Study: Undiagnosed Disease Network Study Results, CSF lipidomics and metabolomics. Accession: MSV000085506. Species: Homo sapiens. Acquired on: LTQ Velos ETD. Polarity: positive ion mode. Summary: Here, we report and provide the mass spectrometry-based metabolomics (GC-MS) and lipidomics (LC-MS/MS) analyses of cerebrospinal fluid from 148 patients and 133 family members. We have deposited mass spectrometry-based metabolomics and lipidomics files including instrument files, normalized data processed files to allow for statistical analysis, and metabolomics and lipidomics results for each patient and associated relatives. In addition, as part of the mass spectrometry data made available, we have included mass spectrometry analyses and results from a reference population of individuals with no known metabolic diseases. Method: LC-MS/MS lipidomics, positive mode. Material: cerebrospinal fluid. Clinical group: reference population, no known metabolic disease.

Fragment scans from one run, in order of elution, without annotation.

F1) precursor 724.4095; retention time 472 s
714.803 [190] / 707.395 [419] / 706.486 [288] / 704.642 [374] / 696.449 [213] / 669.949 [311] / 667.341 [187] / 662.593 [214] / 647.558 [215] / 640.557 [180] / 638.463 [999] / 637.484 [388] / 477.231 [168] / 214.240 [263]

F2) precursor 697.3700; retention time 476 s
660.292 [146] / 659.288 [999] / 637.318 [72] / 581.242 [77] / 553.076 [43] / 525.169 [84] / 469.083 [82] / 434.433 [45] / 419.040 [42] / 386.439 [43] / 349.050 [41] / 275.311 [44] / 220.816 [41] / 145.193 [47]

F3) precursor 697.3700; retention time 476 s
688.542 [149] / 679.465 [22] / 660.371 [120] / 659.316 [341] / 638.307 [78] / 637.329 [999] / 626.021 [43]

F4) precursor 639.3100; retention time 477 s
639.313 [148] / 583.250 [999] / 582.247 [220] / 527.187 [300] / 526.184 [136] / 471.124 [30] / 470.124 [21] / 395.092 [66] / 394.091 [88] / 393.087 [46] / 338.028 [29] / 337.024 [30]

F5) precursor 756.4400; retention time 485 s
756.438 [176] / 669.333 [999] / 657.263 [38] / 613.271 [420] / 557.203 [60] / 525.161 [63] / 441.005 [33] / 369.183 [133] / 295.190 [33] / 219.823 [34] / 197.864 [36] / 155.835 [33] / 133.087 [85] / 113.095 [34]

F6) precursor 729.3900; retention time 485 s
729.395 [262] / 671.339 [636] / 670.337 [999] / 669.331 [160] / 615.277 [163] / 614.275 [348] / 613.268 [138] / 561.573 [22] / 558.210 [45] / 370.187 [75] / 369.182 [79] / 328.022 [21] / 128.874 [22] / 104.118 [23]

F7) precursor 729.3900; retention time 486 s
671.303 [197] / 670.346 [999] / 669.487 [187]

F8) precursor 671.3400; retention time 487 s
671.339 [482] / 615.276 [819] / 614.274 [999] / 613.270 [119] / 559.214 [367] / 558.211 [586] / 557.208 [157] / 371.189 [366] / 370.187 [969] / 369.184 [682] / 314.124 [238] / 313.121 [269] / 283.110 [115] / 181.026 [266]

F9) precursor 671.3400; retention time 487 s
615.263 [336] / 614.427 [999] / 613.675 [215] / 559.237 [21] / 558.253 [51] / 370.219 [55] / 369.213 [40]

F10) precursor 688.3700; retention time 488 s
669.744 [314] / 626.167 [187] / 568.693 [194] / 510.847 [211] / 452.221 [218] / 397.069 [196] / 291.735 [179] / 221.246 [230] / 184.959 [209] / 184.074 [999] / 133.087 [447] / 128.946 [219] / 121.016 [164]

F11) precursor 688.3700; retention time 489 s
671.418 [999] / 670.743 [94]

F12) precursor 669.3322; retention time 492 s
669.333 [465] / 613.270 [964] / 557.207 [547] / 501.146 [38] / 383.199 [40] / 369.184 [999] / 353.188 [26] / 339.173 [26] / 313.121 [283] / 283.110 [114] / 245.094 [71] / 227.047 [28] / 189.031 [27] / 181.026 [169]

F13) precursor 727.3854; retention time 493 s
669.333 [999] / 613.269 [762] / 557.207 [218] / 495.897 [56] / 493.372 [66] / 493.307 [56] / 427.227 [57] / 369.182 [332] / 313.123 [75] / 256.307 [57] / 212.245 [54] / 121.868 [62] / 119.062 [54] / 104.109 [54]

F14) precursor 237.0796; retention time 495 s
237.080 [786] / 219.984 [50] / 219.211 [999] / 201.136 [41] / 191.205 [130] / 181.158 [41] / 179.173 [158] / 177.121 [41] / 149.189 [70] / 137.147 [65] / 135.036 [64] / 123.166 [65] / 113.140 [49] / 104.117 [125]

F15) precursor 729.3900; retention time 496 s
729.389 [69] / 671.320 [594] / 670.331 [999] / 669.345 [141]

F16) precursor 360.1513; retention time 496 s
345.070 [39] / 343.247 [999] / 342.143 [164] / 325.038 [124] / 315.206 [46] / 314.266 [78] / 311.118 [561] / 304.367 [39] / 301.059 [112] / 300.099 [74] / 297.847 [45] / 287.184 [38] / 169.162 [39] / 116.130 [121]

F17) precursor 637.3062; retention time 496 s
637.306 [137] / 581.244 [999] / 525.181 [384] / 469.118 [45] / 393.087 [158] / 337.025 [73]

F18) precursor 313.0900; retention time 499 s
243.035 [516] / 242.039 [348] / 241.039 [333] / 227.040 [999] / 226.043 [644] / 225.042 [576] / 224.028 [225] / 223.027 [264] / 211.008 [58] / 210.011 [60] / 209.029 [354] / 208.032 [239] / 207.033 [240] / 107.052 [163]

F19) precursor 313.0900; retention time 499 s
313.089 [999] / 299.250 [66] / 295.101 [228] / 281.285 [398] / 277.250 [44] / 267.179 [42] / 253.250 [52] / 225.032 [163] / 224.114 [68] / 211.155 [74] / 209.041 [86] / 207.172 [47] / 181.202 [41] / 85.067 [154]

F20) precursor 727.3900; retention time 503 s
674.416 [20] / 671.277 [472] / 669.334 [455] / 615.215 [150] / 613.269 [150] / 427.189 [999] / 371.127 [158] / 369.179 [45] / 239.032 [132] / 177.113 [22] / 133.086 [42]

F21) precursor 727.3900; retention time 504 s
727.386 [244] / 718.143 [46] / 710.482 [49] / 709.571 [74] / 708.875 [30] / 684.444 [35] / 681.451 [35] / 672.260 [30] / 671.308 [566] / 669.366 [999] / 667.417 [64] / 615.249 [41] / 597.361 [33] / 427.187 [270]

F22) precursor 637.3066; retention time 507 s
637.304 [211] / 581.244 [999] / 525.181 [369] / 469.118 [49] / 393.087 [164] / 337.025 [75]

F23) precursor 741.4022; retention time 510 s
683.338 [999]

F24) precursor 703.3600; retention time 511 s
699.741 [29] / 403.215 [841] / 402.213 [999] / 401.210 [571] / 301.156 [41] / 247.099 [106] / 246.097 [290] / 245.094 [531] / 243.067 [73] / 242.066 [184] / 241.063 [313] / 191.037 [38] / 190.035 [110] / 189.032 [248]

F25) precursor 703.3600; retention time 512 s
685.420 [26] / 647.291 [56] / 646.314 [66] / 403.170 [434] / 402.189 [999] / 401.223 [699] / 372.138 [31] / 371.135 [24] / 246.101 [22] / 245.047 [33] / 241.026 [26] / 189.019 [28]

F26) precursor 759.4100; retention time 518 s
759.410 [42] / 742.532 [249] / 741.495 [490] / 701.351 [999] / 700.513 [39] / 699.397 [21] / 284.207 [52] / 283.234 [213]

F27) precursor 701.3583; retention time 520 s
643.359 [171] / 519.367 [447] / 402.213 [999] / 401.210 [952] / 301.158 [45] / 246.098 [212] / 245.094 [570] / 242.067 [124] / 241.063 [319] / 227.202 [44] / 190.036 [39] / 189.032 [246] / 184.074 [78] / 133.086 [104]

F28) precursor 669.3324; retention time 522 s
669.334 [403] / 613.271 [914] / 557.208 [557] / 501.146 [41] / 383.200 [36] / 369.184 [999] / 353.189 [26] / 339.173 [31] / 313.121 [323] / 283.110 [120] / 245.095 [76] / 227.048 [31] / 189.032 [33] / 181.027 [182]

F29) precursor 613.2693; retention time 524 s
613.271 [358] / 558.210 [56] / 557.208 [839] / 501.146 [89] / 369.184 [278] / 327.137 [30] / 314.125 [37] / 313.121 [999] / 297.126 [27] / 283.110 [137] / 245.095 [85] / 227.048 [53] / 189.032 [51] / 181.027 [71]

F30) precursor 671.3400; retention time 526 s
671.339 [437] / 615.276 [768] / 614.274 [999] / 613.269 [120] / 559.214 [355] / 558.211 [596] / 557.208 [154] / 371.189 [333] / 370.187 [981] / 369.184 [690] / 314.124 [255] / 313.121 [257] / 283.110 [124] / 181.026 [264]

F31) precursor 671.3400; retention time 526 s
653.538 [35] / 615.272 [491] / 614.435 [999] / 613.689 [191] / 559.264 [29] / 558.288 [55] / 370.250 [55] / 369.243 [41]

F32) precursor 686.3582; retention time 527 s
669.473 [999] / 668.462 [108] / 667.745 [46] / 651.561 [66] / 641.503 [47] / 630.416 [63] / 626.750 [87] / 626.054 [90] / 612.331 [58] / 594.778 [47] / 485.124 [48] / 477.433 [65] / 459.307 [247] / 431.169 [100]

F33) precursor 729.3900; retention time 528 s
712.608 [23] / 711.621 [60] / 710.819 [23] / 685.414 [23] / 673.274 [24] / 671.370 [999] / 670.417 [376] / 669.338 [335] / 647.416 [43] / 614.414 [35] / 613.343 [21]

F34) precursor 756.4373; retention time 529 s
748.133 [84] / 747.196 [79] / 738.534 [129] / 730.843 [92] / 713.488 [246] / 707.451 [100] / 706.729 [98] / 698.461 [120] / 696.565 [71] / 693.531 [121] / 671.564 [120] / 670.707 [101] / 669.372 [999] / 613.362 [117]

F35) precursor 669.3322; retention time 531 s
669.333 [401] / 613.270 [928] / 557.207 [581] / 501.145 [40] / 383.199 [38] / 369.183 [999] / 353.188 [31] / 339.172 [27] / 313.121 [340] / 283.110 [122] / 245.094 [86] / 227.047 [35] / 189.031 [32] / 181.026 [187]

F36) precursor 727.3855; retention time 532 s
709.242 [120] / 689.032 [240] / 677.041 [192] / 669.393 [999] / 668.505 [170] / 667.478 [191] / 613.222 [154] / 610.116 [330] / 600.830 [165] / 598.337 [121] / 597.119 [147] / 449.438 [115] / 422.365 [110] / 389.365 [143]

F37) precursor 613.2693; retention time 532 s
613.271 [357] / 557.207 [812] / 501.145 [83] / 383.200 [20] / 369.184 [288] / 327.136 [25] / 313.121 [999] / 297.126 [26] / 283.110 [127] / 257.058 [21] / 245.094 [85] / 227.047 [50] / 189.032 [48] / 181.026 [76]

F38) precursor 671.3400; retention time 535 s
671.338 [514] / 615.275 [999] / 614.274 [441] / 559.214 [467] / 558.210 [306] / 371.189 [461] / 370.186 [663] / 369.183 [428] / 315.125 [84] / 314.124 [177] / 313.121 [157] / 284.267 [162] / 283.264 [285] / 181.026 [148]

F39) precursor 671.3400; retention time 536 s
654.509 [240] / 653.453 [150] / 615.286 [999] / 614.310 [279] / 613.367 [28] / 593.414 [33] / 559.300 [47] / 558.246 [25] / 371.196 [20] / 370.243 [30] / 284.256 [45] / 283.245 [61]

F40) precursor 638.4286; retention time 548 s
582.289 [999] / 582.211 [101] / 581.284 [183] / 526.227 [215] / 526.160 [50] / 525.223 [82] / 394.092 [26] / 354.192 [658] / 353.189 [551] / 298.129 [61] / 297.126 [79] / 242.066 [26] / 241.063 [62] / 165.032 [152]

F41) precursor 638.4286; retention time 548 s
582.259 [999] / 581.436 [180] / 526.186 [38] / 354.159 [52] / 353.166 [48]

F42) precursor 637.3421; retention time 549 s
637.345 [991] / 581.286 [937] / 525.225 [226] / 525.159 [67] / 393.088 [50] / 353.189 [999] / 337.025 [20] / 297.126 [123] / 241.063 [75] / 239.084 [22] / 229.100 [26] / 165.032 [138]

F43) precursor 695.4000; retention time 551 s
695.395 [515] / 637.343 [999] / 581.280 [170] / 353.189 [41]

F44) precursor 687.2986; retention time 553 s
687.300 [222] / 631.237 [999] / 575.174 [817] / 519.112 [156] / 387.150 [678] / 331.087 [255] / 239.048 [27] / 198.993 [204]

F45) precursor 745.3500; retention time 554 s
709.060 [58] / 702.485 [93] / 687.298 [79] / 676.941 [61] / 631.236 [115] / 398.666 [56] / 394.086 [54] / 287.929 [54] / 277.241 [59] / 185.077 [107] / 184.074 [999] / 177.113 [94] / 169.172 [62] / 133.086 [188]

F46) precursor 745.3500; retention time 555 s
745.356 [747] / 728.523 [780] / 727.542 [999] / 726.496 [88] / 702.496 [933] / 701.428 [656] / 689.241 [68] / 687.277 [166] / 686.250 [90] / 685.325 [420] / 660.183 [105] / 646.807 [73] / 615.398 [47] / 503.248 [71]

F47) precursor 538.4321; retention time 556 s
522.096 [23] / 521.456 [999] / 520.785 [101] / 283.319 [225]

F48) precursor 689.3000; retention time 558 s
689.299 [225] / 633.235 [999] / 632.240 [276] / 577.172 [755] / 576.178 [200] / 575.175 [52] / 521.109 [141] / 389.147 [580] / 388.153 [159] / 387.150 [120] / 333.084 [206] / 331.087 [61] / 200.990 [168] / 198.993 [73]

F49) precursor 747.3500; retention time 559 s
739.036 [271] / 730.940 [72] / 730.095 [999] / 728.533 [71] / 711.010 [145] / 703.792 [70] / 688.414 [76] / 687.363 [292] / 674.403 [110] / 644.444 [68] / 632.326 [97] / 598.573 [77] / 595.837 [95] / 591.021 [99]

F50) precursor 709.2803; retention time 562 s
709.281 [999] / 659.289 [7] / 651.322 [210] / 463.166 [11]

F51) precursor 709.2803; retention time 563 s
709.288 [999] / 691.418 [7] / 659.386 [17] / 652.346 [12] / 651.365 [119]

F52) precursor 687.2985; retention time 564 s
687.300 [212] / 631.237 [999] / 575.174 [806] / 519.111 [158] / 387.150 [686] / 331.087 [265] / 239.048 [28] / 198.993 [216]

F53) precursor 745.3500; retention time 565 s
728.557 [559] / 727.523 [999] / 709.446 [70] / 701.240 [94] / 699.557 [43] / 687.276 [56] / 686.457 [121] / 685.358 [136] / 682.345 [49] / 661.328 [75] / 660.173 [49] / 577.343 [43] / 503.393 [56] / 291.237 [40]

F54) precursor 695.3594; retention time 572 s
678.490 [78] / 677.435 [426] / 665.351 [87] / 663.634 [103] / 639.241 [78] / 637.259 [307] / 635.190 [307] / 631.973 [78] / 621.425 [164] / 565.221 [116] / 457.090 [209] / 365.098 [92] / 185.075 [94] / 184.029 [999]

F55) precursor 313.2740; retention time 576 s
313.277 [999] / 295.197 [50] / 257.247 [335] / 239.201 [251] / 221.221 [34] / 151.146 [32] / 137.114 [46] / 123.100 [69] / 111.095 [28] / 109.114 [92] / 97.097 [59] / 95.094 [112] / 83.090 [82] / 81.083 [91]

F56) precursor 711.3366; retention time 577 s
703.029 [506] / 694.432 [250] / 693.404 [687] / 692.699 [322] / 679.481 [231] / 675.374 [284] / 667.293 [312] / 655.349 [307] / 653.392 [443] / 652.392 [274] / 651.348 [999] / 637.291 [232] / 626.334 [274] / 423.351 [222]

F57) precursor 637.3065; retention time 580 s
637.306 [999] / 581.244 [213] / 525.181 [75] / 469.118 [13] / 449.150 [30] / 393.087 [102] / 337.025 [29] / 184.074 [13] / 147.117 [11]

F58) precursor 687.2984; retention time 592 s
687.300 [230] / 631.237 [999] / 575.175 [763] / 519.112 [147] / 387.150 [649] / 331.087 [234] / 239.048 [26] / 198.993 [193]

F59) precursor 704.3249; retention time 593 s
687.301 [386] / 631.237 [999] / 592.186 [36] / 575.173 [504] / 562.373 [37] / 519.114 [105] / 387.150 [457] / 385.169 [33] / 331.087 [127] / 245.015 [35] / 198.993 [105] / 192.037 [31] / 167.186 [33] / 133.086 [88]

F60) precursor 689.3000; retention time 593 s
689.299 [234] / 633.235 [999] / 632.240 [212] / 577.172 [731] / 576.178 [164] / 521.109 [134] / 389.147 [570] / 388.154 [130] / 387.150 [98] / 333.084 [205] / 332.090 [46] / 331.087 [48] / 200.990 [156] / 198.993 [64]
